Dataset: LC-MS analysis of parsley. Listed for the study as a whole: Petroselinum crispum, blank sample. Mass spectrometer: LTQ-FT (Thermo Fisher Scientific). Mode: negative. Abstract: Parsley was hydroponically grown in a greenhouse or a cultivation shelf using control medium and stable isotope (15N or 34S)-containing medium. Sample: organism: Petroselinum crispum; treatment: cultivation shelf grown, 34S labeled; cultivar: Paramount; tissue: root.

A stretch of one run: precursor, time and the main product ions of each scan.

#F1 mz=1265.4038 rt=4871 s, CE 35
1127.4480 100
1144.6711 78
1126.3047 74
1190.9597 57
1055.2974 57
1246.9656 50
1101.6221 46
995.3313 43
1242.7783 40
1124.2335 40
1136.3882 40
1145.3004 40
949.4243 31
1007.2378 27
1195.1907 27
935.4324 27
1221.2954 24
745.5847 24
1109.3226 22
936.5869 22
919.4641 21
1196.3212 20
1082.4379 18
1220.3818 17
1120.9091 17
1088.5460 15
1179.4204 12
797.3946 12
446.1516 12
815.3317 12
833.3290 11
1003.5640 10
1113.1920 10
551.6212 9
1129.4712 8
1248.4968 8

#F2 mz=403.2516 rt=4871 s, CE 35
359.3303 100
387.3020 58
341.3423 33
361.2380 19
389.4089 5
388.2708 3
355.2232 3
373.2296 3
189.1519 3
217.1604 2
364.4141 2
385.7054 2
263.2421 2
375.3903 2

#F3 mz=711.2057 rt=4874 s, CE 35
679.0521 100
558.9020 19
651.1688 9
487.2352 9
683.3304 4
515.0839 4
517.2133 4
692.8068 4
313.2965 3

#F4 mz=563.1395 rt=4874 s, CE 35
269.0350 100
431.2751 21
443.3159 2

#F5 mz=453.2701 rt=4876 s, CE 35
407.3636 100
435.1809 5
409.2798 3

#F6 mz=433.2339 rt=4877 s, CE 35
401.3246 100
249.1567 15
207.0822 12
233.1092 12
358.2218 12
288.1889 11
389.2434 10
387.1524 7
414.6830 6
315.2361 6
153.0030 5
373.1491 5
415.3501 5
383.2254 4
273.1187 4
390.9058 4
314.2817 3
369.4481 2
238.9288 2
353.4324 2
371.2703 2
195.2038 2

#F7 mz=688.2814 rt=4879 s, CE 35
601.3287 100
359.1569 84
341.2714 16
644.4235 9
641.9224 8
446.2262 5
626.6839 5
264.3319 3
502.1904 2

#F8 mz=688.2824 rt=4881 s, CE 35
601.3923 100
359.1660 98
341.1086 16
644.2939 13
446.1686 8
641.8550 4
669.9470 2
546.4777 2

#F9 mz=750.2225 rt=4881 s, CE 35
492.0324 100
412.3605 23
703.6771 17
341.3910 11
704.7794 11
706.0383 8
662.7958 8
510.4399 7
673.8958 7
614.7197 7
494.6875 6
466.4158 5
732.7161 4
432.4467 4
723.7659 4
568.1846 4
495.5093 3
644.6924 3
670.2874 3
702.6014 3
672.3221 3
415.4178 3
308.1277 2
371.3626 2
328.1039 2
247.1757 2
690.1415 2

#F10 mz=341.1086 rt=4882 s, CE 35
178.9382 100
296.9089 30
325.2906 28
113.0139 21
160.7965 18
322.1624 16
142.9734 15
207.9356 12
101.0521 8
182.9823 8
294.7227 8
251.1187 7
239.2298 7
282.3405 6
298.8003 5
125.0611 5
118.9848 4
163.0875 4
209.2519 4
130.9635 4
280.7057 4
314.2678 4
168.8831 4
253.2112 4
273.0214 3
185.0710 3
195.1483 3
284.3164 2
321.1956 2
167.9007 2
300.2772 2

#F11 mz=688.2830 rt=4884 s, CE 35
359.2307 100
601.4728 82
644.4249 12
341.2203 12
446.1298 9
626.5603 3

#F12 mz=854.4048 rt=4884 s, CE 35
808.6406 100
807.7605 99
716.5187 32
495.5233 28
543.4910 27
709.4458 26
839.1769 23
541.8423 22
723.5384 22
836.3769 21
582.5566 20
818.4080 20
307.8420 16
809.4908 16
542.6056 15
702.9498 14
496.3264 14
810.8244 11
662.2623 10
733.9240 9
817.4982 9
664.3176 8
813.4260 7
522.4222 7
790.6616 7
580.9684 6
253.8772 6
811.9030 5
290.0940 5
667.3204 5
263.9972 4
756.2415 4
523.6396 4
769.1583 3
337.4040 3
504.3030 3

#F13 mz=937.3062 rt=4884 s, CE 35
773.2131 100
475.2033 60
799.3472 39
623.2613 36
817.4393 28
609.3304 28
867.8103 22
416.3509 20
503.0893 16
876.6822 14
505.2795 13
461.3434 12
803.5093 11
774.4046 11
877.3829 9
459.2126 8
781.0635 8
606.9825 7
745.2363 7
919.5103 7
487.3168 6
653.3954 6
759.4777 4
327.3347 4
679.2364 4
635.0630 4
401.2686 4
893.2436 3
680.0023 3
800.5252 3
625.2733 3
263.1888 3
473.3936 3
847.4772 3
661.6315 3
726.9567 3

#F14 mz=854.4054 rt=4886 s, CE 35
808.4037 100
308.1942 96
835.6455 33
836.5228 32
484.0937 28
589.4546 26
818.6302 25
602.3237 22
816.6043 20
716.0105 19
539.6505 17
740.2452 16
809.6204 15
508.4008 15
807.4419 14
542.2908 14
792.4686 13
563.5796 13
822.3484 13
682.6225 12
464.3315 9
725.6822 9
478.2648 9
711.5063 9
748.8386 9
481.9277 8
555.0332 8
284.9690 8
691.5576 7
287.0959 6
790.7708 6
656.5768 6
476.1711 5
812.0193 5
705.0599 5
380.4291 4

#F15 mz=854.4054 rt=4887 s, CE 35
808.5396 100
809.5557 78
758.6193 27
823.3995 24
308.1414 24
717.2073 21
811.4747 15
837.4266 11
824.0886 11
524.3328 10
826.5046 10
525.0433 9
656.4144 9
769.1345 8
600.7939 8
715.3716 7
641.3174 7
813.8065 7
544.4088 6
490.2141 6
341.2444 6
581.2967 6
681.5938 6
793.3941 5
660.7591 5
649.4779 5
543.1002 4
599.6242 4
747.7675 4
804.1582 3
751.4074 3
575.3090 3
688.8799 3
407.2239 3
309.1086 3
410.4078 3

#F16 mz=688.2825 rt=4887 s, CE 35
359.1241 100
602.3555 84
601.4389 54
360.2400 38
645.5486 15
644.4386 12
341.1423 11
446.3318 5
342.1522 3
581.1313 3
673.2953 3
626.5380 3
642.9211 3

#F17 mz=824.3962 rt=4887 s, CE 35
308.2152 100
272.2423 44
806.3874 43
463.2505 25
805.1727 22
763.1611 18
448.1428 18
549.6246 17
777.6381 17
780.4955 16
778.7153 16
408.1962 12
659.5327 12
533.6978 11
660.6497 11
762.4592 11
254.2001 10
809.3494 9
501.1356 8
342.3337 8
577.6025 7
471.5359 7
788.5197 7
818.7225 7
534.3033 7
672.2482 6
372.4425 6
620.7994 6
744.3793 6
509.5645 6
594.5079 6
438.3688 6
505.3018 6
494.2026 6
367.1079 5
360.2646 5

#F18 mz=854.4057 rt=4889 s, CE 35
808.2245 100
308.1236 50
803.9349 19
654.1507 15
810.0054 14
810.6114 13
540.3642 12
541.4692 11
306.0996 11
462.4037 11
836.5323 10
536.4509 10
568.3337 10
839.8127 9
391.1740 9
791.9495 9
378.0798 9
582.3538 9
271.7864 9
784.7720 7
743.6228 7
487.2408 6
811.3115 6
774.5967 6
505.5133 6
307.1663 6
700.2135 6
478.4268 6
749.5397 6
833.5780 6
254.3067 6
818.0395 6
657.3937 5
689.5056 5
818.7756 5
342.9484 5

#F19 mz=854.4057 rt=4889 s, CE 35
808.4627 100
308.2638 70
823.3228 54
717.1932 48
758.4882 31
809.3611 28
793.2708 24
612.7280 22
524.3308 21
289.9495 18
582.0886 17
837.7715 16
819.4730 13
756.5820 12
484.1749 10
631.6112 10
812.6844 10
765.7281 9
672.9891 9
757.4520 9
818.8275 9
811.6777 8
353.2339 8
777.5715 8
800.3755 8
450.0399 8
451.2189 8
811.0182 7
753.9418 7
838.6072 7
479.1736 7
477.2335 7
343.0933 6
827.0655 6
735.0856 6
767.7538 6

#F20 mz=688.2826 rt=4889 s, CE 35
359.2302 100
602.4008 89
601.3237 37
360.1898 30
645.4879 17
644.5406 9
341.2466 8
446.2169 6
447.0251 4
671.3126 3
642.4891 3
543.1498 2
627.1055 2
666.9268 2

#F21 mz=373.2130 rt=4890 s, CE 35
355.2595 100
345.2751 72
303.2856 41
290.1633 13
328.2781 7
245.1171 7
221.2240 6
329.2956 5
246.2299 4
288.1041 3
356.3664 3
327.3201 3
193.0609 3
203.1873 2

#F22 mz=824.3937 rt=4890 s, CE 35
307.9936 100
272.0883 84
805.8566 57
794.1664 47
533.8907 45
822.5749 40
788.9058 39
808.9562 38
781.7408 37
597.7831 37
509.8143 36
494.3507 29
699.0837 27
254.2109 25
694.4897 25
495.3137 24
528.3837 24
798.8240 22
670.2539 21
408.4932 21
630.3568 20
697.2111 19
687.5042 18
609.9128 17
651.9724 17
762.6117 17
704.5156 17
480.3144 17
507.1262 17
633.2172 16
584.4439 16
363.3195 14
473.2032 14
515.6124 13
593.9276 12
425.9240 11

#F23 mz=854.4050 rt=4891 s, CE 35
808.5258 100
308.0015 51
823.3629 49
758.7482 44
524.0953 26
809.5828 19
819.4237 17
703.1448 16
822.2103 14
771.4349 14
549.6825 13
717.1017 10
810.3618 9
309.0921 9
836.6296 9
792.3725 8
735.5857 8
413.3836 7
494.4590 7
759.4188 6
709.1977 6
655.3632 6
629.6696 6
776.6235 6
691.2874 6
774.2171 5
827.6321 5
685.9506 5
256.9204 4
459.2702 4
668.5897 4
599.2454 4
757.1271 4
597.9308 4
306.2343 4
646.6572 3

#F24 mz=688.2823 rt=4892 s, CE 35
359.1360 100
602.3592 98
601.3331 50
360.2061 31
645.4435 21
341.1203 14
447.1475 7
446.1462 6
644.0769 6
670.4601 4
642.6078 4
671.0826 3
342.2268 3
502.3467 3
661.4180 3
576.3058 3
526.2256 2

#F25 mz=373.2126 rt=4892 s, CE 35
355.3325 100
345.2980 79
303.2659 54
290.3093 16
221.1178 8
328.2955 8
245.1358 5
246.2551 5
329.2136 5
327.0750 4
193.1058 4
288.1654 3
330.3414 2
203.0632 2
232.1527 2

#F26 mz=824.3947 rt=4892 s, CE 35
308.2562 100
806.5178 92
794.7341 82
792.6000 53
805.4136 51
515.7097 50
254.0612 47
780.4510 44
476.4698 31
551.2739 30
412.2188 29
272.0433 25
624.5192 25
359.1194 23
397.3149 22
762.8830 21
788.0696 18
457.8414 17
392.3641 16
739.4774 16
407.3631 16
373.2838 14
522.0020 14
499.5237 14
414.3616 13
794.0502 13
494.2281 12
766.5016 12
385.2844 12
323.2404 12
777.5126 11
626.5308 11
655.0331 11
439.4395 11
550.3580 10
546.0665 9

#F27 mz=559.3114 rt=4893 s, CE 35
513.2296 100
277.3138 61
253.3198 12
514.8045 9
541.1520 7
310.3374 5
532.3638 5
426.9006 5
354.2074 4
515.5209 4
475.1584 4
489.4240 4
246.8978 3
544.4169 3
491.0809 3
439.1119 3
435.4140 3
377.6580 2

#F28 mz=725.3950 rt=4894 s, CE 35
679.2562 100
680.3498 94
553.4711 57
391.3604 43
255.1972 31
469.2614 25
241.0691 17
571.3344 15
397.0470 12
223.0838 12
554.5071 11
681.5672 10
484.2335 10
297.0869 9
307.0724 6
280.3289 6
622.6147 6
532.5263 6
707.6216 5
506.0901 5
256.2377 5
565.5616 5
456.4131 4
259.0802 3
536.5051 3
304.3259 3
449.3271 3
277.0931 3
453.5325 3
572.6747 3
682.2609 3
572.0324 2
689.9844 2
386.0451 2
697.4355 2
395.3495 2

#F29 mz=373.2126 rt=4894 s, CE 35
355.2686 100
345.2779 84
303.3528 52
290.1037 16
328.2225 10
221.1387 8
246.1736 6
329.3135 5
245.1697 5
288.3508 4
356.3181 3
327.0690 3
312.3416 2
203.0846 2
176.0551 2

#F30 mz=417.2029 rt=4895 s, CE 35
373.2979 100
402.2762 13
398.8907 12
355.3218 9
371.2558 7
403.2069 7
385.1137 6
290.1107 6
356.0199 4
400.4775 3
340.7565 3
388.4373 2
348.8741 2

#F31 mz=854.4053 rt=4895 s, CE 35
810.6108 100
809.3472 75
523.9559 41
526.2379 32
411.3339 30
507.3704 24
735.6928 23
632.3193 23
308.0520 22
657.4578 19
559.2119 18
403.3714 17
815.3614 16
813.7455 15
592.4387 15
606.3108 14
479.0476 11
812.3716 10
811.7446 9
820.5556 9
665.2143 9
582.3502 8
510.3147 8
793.0700 8
339.2038 7
625.5384 7
640.6209 6
649.3548 6
824.2565 6
451.2374 5
783.8381 5
819.4667 5
828.5601 4
818.2926 4
742.7874 4
410.3741 4

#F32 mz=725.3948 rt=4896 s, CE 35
255.2484 100
553.4172 91
680.3167 75
679.2916 74
391.3181 45
240.9951 29
554.4180 21
571.4722 18
469.2521 17
397.1101 15
315.3393 14
297.1446 14
707.7800 11
222.9121 11
682.1662 10
645.3910 8
409.2856 7
484.2007 6
392.0716 6
572.5283 6
532.3707 6
262.1381 6
397.7501 5
667.6068 5
697.9197 5
298.2258 4
325.1573 4
471.3951 4
459.2683 4
668.4001 4
549.2894 4
599.5786 4
601.2941 4
304.3524 3
585.0984 3
672.7144 3

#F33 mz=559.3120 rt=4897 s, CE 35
513.1440 100
277.2999 74
541.4313 12
253.1659 9
523.2939 8
515.3687 4
377.1142 3
542.1557 2
425.3751 2
357.2834 2
529.4972 2

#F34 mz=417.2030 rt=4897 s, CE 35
373.3188 100
402.1446 36
399.2900 17
385.3662 7
371.2802 5
290.2922 4
353.4110 4
348.0893 4
381.1021 3
388.3207 3
289.1021 2
389.3461 2
359.1461 2

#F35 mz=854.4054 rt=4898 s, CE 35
809.4416 100
787.8376 24
837.9134 21
827.2642 20
810.5467 20
308.1735 20
506.2624 18
819.3024 16
705.3443 16
813.7387 15
480.2175 15
523.1972 12
795.1071 11
601.4738 11
693.4388 10
308.8090 9
775.5919 7
488.2652 7
811.2110 6
290.0825 6
366.9927 6
257.2981 5
478.4972 5
824.5612 4
812.5002 4
823.4821 4
369.7114 3
525.3145 3
398.3039 3
760.6465 3
669.0806 2
524.2153 2

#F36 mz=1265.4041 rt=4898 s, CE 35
1128.4347 100
1146.3193 32
799.4052 26
1107.1249 21
1114.4924 15
966.5341 15
1102.5688 13
1218.6790 12
1129.3951 11
990.3856 11
924.8497 9
1190.2988 8
937.3204 7
1019.6147 7
1101.2842 6
648.5332 6
1223.7720 6
1248.2705 5
1222.9969 5
1206.1676 5
992.2441 4
775.4259 4
638.6392 4
655.2309 4
788.6110 3
745.3713 3
1163.1139 3
1071.6150 3
1115.1543 3
953.6807 3
1100.2310 3
596.3317 3
580.3282 3
839.9613 3
797.0795 3
1219.9286 3

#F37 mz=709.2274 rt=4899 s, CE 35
471.3317 100
515.0531 71
665.2117 3
691.4976 3
663.4996 3
623.4265 3
681.9268 2
492.5879 2

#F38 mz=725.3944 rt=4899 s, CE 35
553.3807 100
680.4047 69
679.5441 41
241.0573 39
391.3372 38
255.2897 33
554.4439 27
681.3507 12
709.6163 11
571.3259 10
556.2349 10
682.5659 9
542.4943 8
223.0603 8
296.9900 8
531.5557 8
596.2712 7
469.4042 7
622.4626 7
584.1720 6
708.3331 5
676.7404 5
279.0290 5
484.1292 4
443.7543 4
431.3299 4
397.0864 4
457.3732 4
566.8212 3
564.9255 3
392.3256 3
592.3345 3
695.5546 3
532.6175 2
650.3958 2
470.0202 2

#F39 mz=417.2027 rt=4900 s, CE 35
373.2557 100
402.2550 52
399.3780 42
385.2109 26
371.2587 17
356.9619 12
374.2357 11
388.3146 11
401.2934 9
403.0816 9
384.3600 8
358.1309 6
398.6704 6
290.2319 6
276.1116 5
339.3661 5
319.1302 5
287.2605 5
372.6540 5
294.9916 4
354.2485 4
289.0370 3
355.3431 3
337.0313 3
150.9617 3
245.0322 3
305.2424 3
299.2887 3
387.3736 3
359.3153 2
332.3320 2
386.3445 2

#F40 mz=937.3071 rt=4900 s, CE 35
799.3669 100
661.1710 3
